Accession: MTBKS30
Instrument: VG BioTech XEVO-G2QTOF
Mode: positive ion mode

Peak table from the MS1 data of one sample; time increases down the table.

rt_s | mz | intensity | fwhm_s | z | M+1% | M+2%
729 | 242.283 | 3.5e2 | 1 | - | - | -
730 | 236.962 | 4.0e2 | 2 | - | - | -
730 | 234.963 | 4.7e2 | 2 | - | - | -
730 | 236.148 | 4.7e2 | 1 | - | - | -
730 | 187.125 | 3.1e2 | 1 | - | - | -
731 | 427.379 | 7.6e2 | 3 | - | - | -
731 | 254.152 | 4.7e2 | 4 | - | - | -
731 | 367.190 | 4.2e2 | 1 | - | - | -
731 | 351.194 | 3.9e2 | 3 | - | - | -
731 | 349.179 | 4.6e2 | 5 | - | - | -
731 | 338.342 | 3.2e2 | 2 | - | - | -
731 | 236.143 | 6.1e2 | 4 | - | - | -
731 | 124.089 | 3.9e2 | 1 | - | - | -
731 | 234.961 | 5.4e2 | 1 | - | - | -
732 | 335.197 | 4.6e2 | 4 | - | - | -
732 | 367.183 | 4.3e2 | 1 | - | - | -
732 | 466.340 | 3.1e2 | 2 | 1 | 29 | -
732 | 234.963 | 4.4e2 | 1 | - | - | -
732 | 207.157 | 3.5e2 | 2 | - | - | -
733 | 367.189 | 4.0e2 | 1 | - | - | -
733 | 236.966 | 4.4e2 | 2 | - | - | -
733 | 236.149 | 3.4e2 | 1 | - | - | -
733 | 242.285 | 3.1e2 | 1 | - | - | -
734 | 182.191 | 4.0e2 | 1 | - | - | -
734 | 207.160 | 3.7e2 | 1 | - | - | -
734 | 349.181 | 4.0e2 | 1 | - | - | -
734 | 234.966 | 4.5e2 | 2 | - | - | -
734 | 236.962 | 4.2e2 | 1 | - | - | -
734 | 335.195 | 3.4e2 | 1 | - | - | -
735 | 354.405 | 5.2e2 | 3 | - | - | -
735 | 236.145 | 4.3e2 | 1 | - | - | -
735 | 367.190 | 4.1e2 | 1 | - | - | -
735 | 236.965 | 4.8e2 | 1 | - | - | -
735 | 236.140 | 3.6e2 | 1 | - | - | -
735 | 234.963 | 4.7e2 | 2 | - | - | -
735 | 182.186 | 3.1e2 | 1 | - | - | -
735 | 170.094 | 3.1e2 | 1 | - | - | -
736 | 354.410 | 7.0e2 | 4 | - | - | -
736 | 289.145 | 4.4e2 | 1 | - | - | -
736 | 365.169 | 3.3e2 | 4 | - | - | -
736 | 289.136 | 6.8e2 | 1 | - | - | -
737 | 367.189 | 4.0e2 | 2 | - | - | -
737 | 289.141 | 5.3e2 | 2 | - | - | -
737 | 236.142 | 6.0e2 | 3 | - | - | -
737 | 130.158 | 7.0e2 | 4 | - | - | -
737 | 251.183 | 3.3e2 | 3 | - | - | -
737 | 335.195 | 5.2e2 | 2 | - | - | -
738 | 254.154 | 4.8e2 | 5 | 1 | 25 | -
738 | 335.202 | 3.4e2 | 1 | - | - | -
738 | 153.138 | 8.7e2 | 3 | - | - | -
738 | 234.963 | 5.1e2 | 2 | - | - | -
739 | 349.177 | 3.7e2 | 1 | - | - | -
740 | 242.281 | 3.8e2 | 0 | - | - | -
740 | 182.190 | 3.1e2 | 1 | - | - | -
740 | 187.127 | 3.3e2 | 1 | - | - | -
740 | 351.190 | 3.5e2 | 1 | - | - | -
740 | 289.140 | 6.8e2 | 2 | - | - | -
740 | 111.090 | 3.8e2 | 1 | - | - | -
741 | 236.146 | 5.4e2 | 2 | - | - | -
741 | 207.161 | 3.5e2 | 2 | - | - | -
741 | 354.406 | 5.0e2 | 2 | - | - | -
741 | 349.176 | 4.2e2 | 2 | - | - | -
741 | 289.140 | 5.3e2 | 1 | - | - | -
742 | 242.286 | 3.9e2 | 3 | - | - | -
742 | 231.099 | 3.5e2 | 1 | - | - | -
742 | 254.157 | 4.0e2 | 1 | - | - | -
742 | 236.963 | 6.3e2 | 16 | - | - | -
743 | 354.411 | 6.5e2 | 5 | 1 | 26 | -
743 | 111.090 | 3.7e2 | 2 | - | - | -
743 | 124.088 | 7.0e2 | 1 | - | - | -
743 | 335.201 | 4.1e2 | 3 | - | - | -
743 | 124.086 | 5.1e2 | 1 | - | - | -
743 | 234.959 | 3.3e2 | 1 | - | - | -
743 | 182.191 | 3.1e2 | 3 | - | - | -
743 | 236.146 | 4.7e2 | 1 | - | - | -
744 | 207.159 | 3.3e2 | 2 | - | - | -
744 | 245.114 | 7.5e2 | 1 | - | - | -
744 | 171.148 | 5.6e2 | 5 | - | - | -
744 | 236.142 | 5.8e2 | 1 | - | - | -
745 | 234.963 | 6.9e2 | 1 | - | - | -
745 | 335.198 | 5.4e2 | 1 | - | - | -
745 | 284.329 | 3.4e2 | 2 | - | - | -
746 | 124.087 | 5.6e2 | 2 | - | - | -
746 | 289.138 | 8.0e2 | 1 | - | - | -
746 | 367.189 | 3.8e2 | 5 | - | - | -
746 | 351.190 | 3.1e2 | 5 | - | - | -
746 | 349.179 | 4.7e2 | 4 | - | - | -
746 | 254.152 | 3.4e2 | 1 | - | - | -
746 | 289.145 | 6.8e2 | 2 | - | - | -
747 | 234.963 | 5.3e2 | 2 | - | - | -
747 | 111.092 | 4.4e2 | 3 | - | - | -
747 | 354.404 | 3.1e2 | 1 | 1 | 36 | -
747 | 354.416 | 6.2e2 | 1 | - | - | -
747 | 182.190 | 3.7e2 | 2 | - | - | -
749 | 236.144 | 6.1e2 | 5 | - | - | -
749 | 349.181 | 5.0e2 | 2 | - | - | -
749 | 335.201 | 3.3e2 | 3 | - | - | -
749 | 536.162 | 4.2e2 | 2 | - | - | -
749 | 254.155 | 4.2e2 | 2 | - | - | -
749 | 235.180 | 3.5e2 | 1 | - | - | -
749 | 557.101 | 6.6e2 | 3 | - | - | -
749 | 559.104 | 3.1e2 | 2 | - | - | -
750 | 536.166 | 5.4e2 | 4 | - | - | -
750 | 242.285 | 3.4e2 | 3 | - | - | -
750 | 349.175 | 3.4e2 | 5 | - | - | -
750 | 170.094 | 3.3e2 | 1 | - | - | -
750 | 354.399 | 3.1e2 | 1 | - | - | -
751 | 351.189 | 3.7e2 | 4 | - | - | -
751 | 367.189 | 3.5e2 | 1 | - | - | -
751 | 207.158 | 3.6e2 | 4 | - | - | -
751 | 335.197 | 4.3e2 | 5 | - | - | -
752 | 171.147 | 5.5e2 | 1 | - | - | -
752 | 349.178 | 4.5e2 | 3 | - | - | -
752 | 284.331 | 3.3e2 | 1 | - | - | -
752 | 354.409 | 5.4e2 | 5 | - | - | -
752 | 289.141 | 7.9e2 | 9 | - | - | -
753 | 557.093 | 4.7e2 | 4 | - | - | -
753 | 242.282 | 3.9e2 | 1 | - | - | -
753 | 289.138 | 7.2e2 | 1 | - | - | -
753 | 124.087 | 5.1e2 | 4 | - | - | -
753 | 354.404 | 3.8e2 | 1 | - | - | -
753 | 354.417 | 3.7e2 | 1 | - | - | -
753 | 236.142 | 4.8e2 | 2 | - | - | -
753 | 379.146 | 3.4e2 | 1 | - | - | -
754 | 354.409 | 4.7e2 | 2 | - | - | -
754 | 335.198 | 4.7e2 | 3 | - | - | -
754 | 536.167 | 3.8e2 | 2 | - | - | -
754 | 351.195 | 3.3e2 | 1 | - | - | -
754 | 207.160 | 3.5e2 | 3 | - | - | -
755 | 235.180 | 3.7e2 | 2 | - | - | -
755 | 242.287 | 3.5e2 | 1 | - | - | -
755 | 251.187 | 3.2e2 | 3 | - | - | -
756 | 245.116 | 9.0e2 | 4 | - | - | -
756 | 182.191 | 4.9e2 | 3 | - | - | -
756 | 207.157 | 3.4e2 | 1 | - | - | -
756 | 251.191 | 3.2e2 | 1 | - | - | -
756 | 234.964 | 5.2e2 | 6 | - | - | -
757 | 335.197 | 4.0e2 | 2 | - | - | -
757 | 289.139 | 6.2e2 | 2 | - | - | -
757 | 254.154 | 6.7e2 | 7 | - | - | -
758 | 182.190 | 4.4e2 | 1 | - | - | -
758 | 236.142 | 5.0e2 | 1 | 1 | 23 | -
758 | 236.964 | 5.6e2 | 6 | - | - | -
758 | 289.144 | 4.4e2 | 1 | - | - | -
758 | 335.203 | 3.2e2 | 1 | - | - | -
758 | 171.146 | 3.8e2 | 2 | - | - | -
759 | 236.144 | 7.2e2 | 3 | - | - | -
759 | 236.960 | 4.9e2 | 1 | - | - | -
759 | 349.184 | 3.3e2 | 1 | - | - | -
760 | 335.199 | 4.2e2 | 0 | - | - | -
760 | 351.192 | 3.9e2 | 2 | - | - | -
760 | 349.175 | 3.9e2 | 1 | - | - | -
761 | 104.107 | 7.7e2 | 5 | - | - | -
761 | 251.188 | 3.3e2 | 1 | - | - | -
761 | 367.185 | 3.2e2 | 2 | - | - | -
761 | 367.192 | 3.6e2 | 3 | - | - | -
762 | 236.963 | 4.4e2 | 3 | - | - | -
762 | 236.960 | 5.8e2 | 1 | - | - | -
762 | 142.123 | 3.0e2 | 0 | - | - | -
762 | 289.139 | 5.7e2 | 3 | - | - | -
762 | 128.107 | 3.8e2 | 1 | - | - | -
763 | 111.091 | 8.0e2 | 2 | - | - | -
763 | 207.156 | 3.7e2 | 1 | - | - | -
763 | 349.182 | 4.7e2 | 4 | - | - | -
763 | 234.964 | 6.9e2 | 4 | - | - | -
763 | 351.190 | 3.5e2 | 2 | - | - | -
764 | 171.149 | 4.9e2 | 6 | - | - | -
764 | 349.177 | 3.6e2 | 1 | - | - | -
764 | 335.200 | 3.6e2 | 3 | - | - | -
764 | 236.962 | 5.4e2 | 2 | - | - | -
765 | 254.153 | 3.1e2 | 1 | - | - | -
765 | 207.160 | 3.1e2 | 2 | - | - | -
765 | 146.980 | 8.1e2 | 6 | - | - | -
765 | 349.175 | 3.7e2 | 1 | - | - | -
765 | 111.092 | 6.3e2 | 2 | - | - | -
766 | 245.117 | 6.6e2 | 1 | - | - | -
766 | 124.086 | 6.4e2 | 1 | - | - | -
766 | 335.195 | 3.5e2 | 1 | - | - | -
766 | 391.043 | 4.0e2 | 1 | - | - | -
766 | 433.148 | 6.5e2 | 1 | - | - | -
766 | 249.124 | 5.9e2 | 1 | - | - | -
766 | 250.132 | 4.8e2 | 1 | - | - | -
766 | 226.012 | 4.4e2 | 1 | - | - | -
766 | 543.134 | 4.3e2 | 1 | - | - | -
766 | 365.164 | 4.2e2 | 1 | - | - | -
766 | 268.950 | 3.6e2 | 1 | - | - | -
766 | 121.064 | 8.6e2 | 1 | - | - | -
766 | 188.021 | 7.4e2 | 1 | - | - | -
766 | 152.035 | 7.2e2 | 1 | - | - | -
766 | 409.181 | 7.0e2 | 1 | - | - | -
766 | 99.969 | 6.2e2 | 0 | - | - | -
766 | 365.158 | 5.1e2 | 1 | - | - | -
766 | 118.086 | 4.9e2 | 1 | - | - | -
766 | 225.986 | 4.5e2 | 1 | - | - | -
766 | 392.042 | 3.9e2 | 1 | - | - | -
766 | 249.050 | 3.6e2 | 1 | - | - | -
766 | 233.078 | 3.4e2 | 1 | - | - | -
767 | 145.957 | 7.2e2 | 1 | - | - | -
767 | 138.054 | 6.6e2 | 1 | - | - | -
767 | 88.077 | 5.2e2 | 1 | - | - | -
767 | 125.970 | 4.7e2 | 1 | - | - | -
767 | 341.894 | 4.7e2 | 1 | - | - | -
767 | 91.006 | 3.9e2 | 1 | - | - | -
767 | 179.993 | 3.6e2 | 1 | - | - | -
767 | 321.130 | 3.4e2 | 1 | - | - | -
767 | 176.009 | 5.1e2 | 0 | - | - | -
767 | 203.564 | 4.0e2 | 1 | - | - | -
767 | 200.021 | 3.3e2 | 1 | - | - | -
767 | 343.925 | 8.7e2 | 2 | 1 | 23 | -
767 | 127.039 | 5.6e2 | 1 | - | - | -
767 | 145.048 | 3.5e2 | 1 | - | - | -
767 | 354.093 | 3.1e2 | 1 | - | - | -
767 | 201.027 | 3.8e2 | 1 | - | - | -
767 | 274.903 | 3.8e2 | 1 | - | - | -
767 | 180.538 | 3.6e2 | 1 | - | - | -
767 | 85.028 | 3.5e2 | 1 | - | - | -
767 | 221.974 | 9.0e2 | 1 | - | - | -
767 | 220.537 | 8.5e2 | 1 | - | - | -
767 | 160.025 | 6.2e2 | 1 | - | - | -
767 | 304.893 | 5.7e2 | 2 | - | - | -
767 | 355.934 | 5.5e2 | 1 | - | - | -
767 | 225.990 | 5.3e2 | 1 | - | - | -
767 | 218.980 | 5.1e2 | 1 | - | - | -
767 | 94.546 | 4.8e2 | 1 | - | - | -
767 | 353.087 | 3.2e2 | 1 | - | - | -
767 | 315.927 | 4.2e2 | 1 | - | - | -
767 | 332.919 | 3.9e2 | 1 | - | - | -
767 | 73.531 | 3.8e2 | 1 | - | - | -
767 | 221.533 | 3.1e2 | 1 | - | - | -
767 | 137.964 | 7.7e2 | 2 | - | - | -
767 | 153.033 | 4.2e2 | 1 | - | - | -
767 | 257.939 | 3.8e2 | 1 | - | - | -
767 | 353.092 | 3.5e2 | 1 | - | - | -
767 | 282.997 | 3.3e2 | 1 | - | - | -
767 | 153.959 | 7.1e2 | 1 | - | - | -
767 | 259.939 | 3.8e2 | 1 | - | - | -
768 | 284.914 | 9.1e2 | 2 | - | - | -
768 | 174.957 | 5.6e2 | 2 | - | - | -
768 | 202.996 | 4.4e2 | 1 | - | - | -
768 | 89.506 | 3.8e2 | 1 | - | - | -
768 | 101.964 | 3.7e2 | 1 | - | - | -
768 | 330.893 | 3.6e2 | 1 | - | - | -
768 | 89.007 | 3.6e2 | 2 | - | - | -
768 | 231.975 | 7.4e2 | 1 | - | - | -
768 | 138.980 | 6.4e2 | 1 | - | - | -
768 | 182.021 | 5.4e2 | 3 | - | - | -
768 | 113.518 | 5.2e2 | 2 | - | - | -
768 | 132.035 | 3.3e2 | 2 | - | - | -
768 | 144.988 | 7.9e2 | 2 | - | - | -
768 | 143.985 | 7.9e2 | 1 | - | - | -
768 | 125.973 | 6.8e2 | 2 | - | - | -
768 | 183.967 | 5.0e2 | 1 | - | - | -
768 | 98.961 | 4.5e2 | 1 | - | - | -
768 | 157.998 | 4.3e2 | 1 | - | - | -
768 | 286.907 | 4.3e2 | 1 | - | - | -
768 | 250.864 | 3.7e2 | 1 | - | - | -
768 | 108.022 | 3.3e2 | 1 | - | - | -
768 | 73.532 | 3.3e2 | 1 | - | - | -
768 | 288.889 | 3.1e2 | 1 | - | - | -
768 | 109.521 | 7.6e2 | 2 | - | - | -
768 | 203.973 | 7.6e2 | 1 | - | - | -
768 | 190.979 | 7.2e2 | 2 | - | - | -
768 | 92.004 | 6.1e2 | 1 | - | - | -
768 | 304.901 | 4.6e2 | 1 | - | - | -
768 | 125.965 | 4.1e2 | 1 | - | - | -
768 | 238.948 | 3.1e2 | 1 | - | - | -
768 | 117.958 | 7.0e2 | 1 | - | - | -
768 | 125.986 | 6.2e2 | 2 | - | - | -
768 | 291.979 | 4.2e2 | 2 | - | - | -
768 | 284.910 | 8.9e2 | 4 | - | - | -
768 | 99.969 | 8.2e2 | 1 | - | - | -
768 | 167.013 | 7.0e2 | 1 | - | - | -
768 | 117.960 | 6.2e2 | 3 | - | - | -
768 | 89.508 | 4.5e2 | 1 | - | - | -
768 | 92.007 | 4.0e2 | 2 | - | - | -
768 | 100.956 | 3.3e2 | 1 | - | - | -
768 | 180.007 | 5.2e2 | 1 | - | - | -
768 | 176.954 | 5.0e2 | 2 | - | - | -
768 | 147.951 | 3.4e2 | 2 | - | - | -
768 | 132.531 | 7.9e2 | 2 | - | - | -
768 | 102.034 | 7.0e2 | 2 | - | - | -
768 | 92.502 | 5.4e2 | 2 | - | - | -
768 | 258.912 | 5.2e2 | 2 | - | - | -
769 | 160.983 | 5.9e2 | 2 | - | - | -
769 | 243.886 | 3.9e2 | 2 | - | - | -
769 | 100.510 | 4.2e2 | 2 | - | - | -
769 | 81.520 | 3.8e2 | 1 | - | - | -
769 | 289.976 | 5.3e2 | 0 | - | - | -
769 | 99.513 | 7.1e2 | 1 | - | - | -
769 | 89.506 | 3.9e2 | 2 | - | - | -
770 | 158.005 | 3.7e2 | 1 | - | - | -
770 | 180.005 | 4.5e2 | 2 | - | - | -
770 | 302.901 | 4.1e2 | 1 | - | - | -
770 | 130.048 | 3.4e2 | 2 | - | - | -
771 | 154.967 | 8.1e2 | 5 | - | - | -
771 | 99.512 | 4.9e2 | 1 | - | - | -
771 | 108.022 | 3.2e2 | 2 | - | - | -
771 | 183.968 | 4.2e2 | 1 | - | - | -
771 | 130.965 | 3.3e2 | 1 | - | - | -
772 | 224.988 | 4.1e2 | 1 | - | - | -
772 | 178.994 | 6.5e2 | 1 | - | - | -
772 | 163.038 | 3.4e2 | 1 | - | - | -
772 | 178.991 | 7.3e2 | 2 | - | - | -
772 | 241.888 | 3.1e2 | 1 | - | - | -
772 | 158.002 | 8.9e2 | 3 | - | - | -
772 | 130.494 | 3.7e2 | 1 | - | - | -
772 | 188.957 | 3.3e2 | 2 | - | - | -
772 | 242.981 | 4.3e2 | 2 | - | - | -
772 | 282.909 | 3.1e2 | 2 | - | - | -
772 | 113.964 | 3.9e2 | 2 | - | - | -
772 | 140.951 | 7.1e2 | 3 | - | - | -
772 | 125.964 | 4.4e2 | 2 | - | - | -
773 | 130.491 | 3.2e2 | 1 | - | - | -
773 | 151.981 | 3.1e2 | 1 | - | - | -
773 | 130.008 | 5.4e2 | 3 | - | - | -
773 | 108.961 | 4.6e2 | 2 | - | - | -
773 | 181.981 | 3.5e2 | 1 | - | - | -
774 | 176.953 | 4.4e2 | 1 | - | - | -
774 | 144.980 | 4.2e2 | 2 | - | - | -
774 | 186.956 | 4.7e2 | 1 | - | - | -
774 | 174.953 | 4.3e2 | 1 | - | - | -
774 | 258.908 | 3.2e2 | 1 | - | - | -
774 | 178.988 | 4.6e2 | 2 | - | - | -
774 | 258.914 | 3.8e2 | 1 | - | - | -
774 | 201.975 | 3.7e2 | 1 | - | - | -
774 | 178.994 | 3.6e2 | 1 | - | - | -
774 | 242.984 | 3.2e2 | 1 | - | - | -
775 | 113.965 | 4.3e2 | 1 | - | - | -
775 | 186.958 | 3.6e2 | 1 | - | - | -
775 | 181.979 | 3.2e2 | 2 | - | - | -
775 | 249.914 | 5.4e2 | 2 | - | - | -
775 | 341.807 | 4.2e2 | 3 | - | - | -
775 | 354.842 | 6.3e2 | 1 | - | - | -
775 | 258.888 | 5.2e2 | 2 | - | - | -
775 | 313.812 | 3.7e2 | 1 | - | - | -
775 | 156.992 | 3.1e2 | 1 | - | - | -
775 | 154.965 | 4.7e2 | 1 | - | - | -
775 | 242.885 | 4.0e2 | 2 | - | - | -
775 | 149.930 | 3.4e2 | 1 | - | - | -
776 | 147.931 | 3.3e2 | 3 | - | - | -
776 | 243.885 | 3.3e2 | 3 | - | - | -
776 | 160.983 | 4.5e2 | 2 | - | - | -
776 | 182.959 | 7.1e2 | 2 | - | - | -
776 | 166.986 | 3.8e2 | 2 | - | - | -
776 | 258.884 | 3.8e2 | 1 | - | - | -
776 | 156.991 | 3.2e2 | 1 | - | - | -
776 | 146.979 | 3.3e2 | 3 | - | - | -
777 | 242.890 | 3.7e2 | 1 | - | - | -
777 | 108.959 | 3.4e2 | 0 | - | - | -
777 | 242.883 | 4.2e2 | 1 | - | - | -
777 | 202.953 | 4.0e2 | 1 | - | - | -
777 | 143.039 | 3.3e2 | 2 | - | - | -
777 | 144.982 | 7.1e2 | 8 | 1 | 16 | -
777 | 169.963 | 4.3e2 | 1 | - | - | -
777 | 186.981 | 6.0e2 | 2 | - | - | -
777 | 102.013 | 3.9e2 | 1 | - | - | -
777 | 274.856 | 3.8e2 | 2 | - | - | -
777 | 242.981 | 3.3e2 | 2 | - | - | -
777 | 109.021 | 3.5e2 | 1 | - | - | -
777 | 140.996 | 4.1e2 | 5 | - | - | -
777 | 256.918 | 4.2e2 | 1 | - | - | -
777 | 155.990 | 3.6e2 | 1 | - | - | -
777 | 283.915 | 3.8e2 | 1 | - | - | -
777 | 213.887 | 3.3e2 | 1 | - | - | -
778 | 112.519 | 3.5e2 | 4 | - | - | -
778 | 195.994 | 7.5e2 | 1 | 1 | 16 | -
778 | 111.523 | 5.6e2 | 1 | - | - | -
778 | 108.962 | 4.1e2 | 3 | - | - | -
778 | 137.988 | 3.7e2 | 4 | - | - | -
778 | 169.968 | 7.3e2 | 2 | 2 | 17 | -
778 | 171.991 | 5.5e2 | 2 | - | - | -
778 | 242.884 | 4.4e2 | 0 | - | - | -
778 | 239.890 | 3.3e2 | 3 | - | - | -
778 | 167.994 | 4.9e2 | 2 | - | - | -
779 | 156.966 | 3.3e2 | 1 | - | - | -
779 | 180.988 | 3.2e2 | 1 | - | - | -
779 | 169.963 | 5.9e2 | 3 | - | - | -
779 | 254.919 | 4.3e2 | 2 | - | - | -
779 | 143.956 | 3.5e2 | 3 | - | - | -
780 | 110.520 | 8.9e2 | 7 | - | - | -
780 | 140.952 | 3.5e2 | 3 | - | - | -
781 | 202.949 | 5.9e2 | 2 | - | - | -
781 | 180.992 | 3.9e2 | 2 | - | - | -
781 | 242.887 | 4.2e2 | 2 | - | - | -
781 | 178.992 | 3.4e2 | 2 | - | - | -
781 | 142.962 | 3.4e2 | 2 | - | - | -
781 | 199.988 | 5.1e2 | 2 | - | - | -
781 | 90.507 | 6.1e2 | 3 | - | - | -
781 | 202.952 | 8.6e2 | 1 | - | - | -
781 | 109.022 | 5.0e2 | 6 | - | - | -
781 | 186.984 | 4.3e2 | 1 | - | - | -
781 | 193.928 | 3.9e2 | 3 | - | - | -
782 | 172.955 | 3.6e2 | 5 | - | - | -
782 | 195.994 | 8.2e2 | 5 | - | - | -
782 | 219.928 | 3.3e2 | 2 | - | - | -
782 | 169.966 | 7.7e2 | 3 | - | - | -
782 | 223.988 | 4.7e2 | 3 | - | - | -
782 | 181.980 | 4.4e2 | 1 | - | - | -
782 | 193.924 | 3.4e2 | 2 | - | - | -
782 | 147.931 | 3.1e2 | 1 | - | - | -
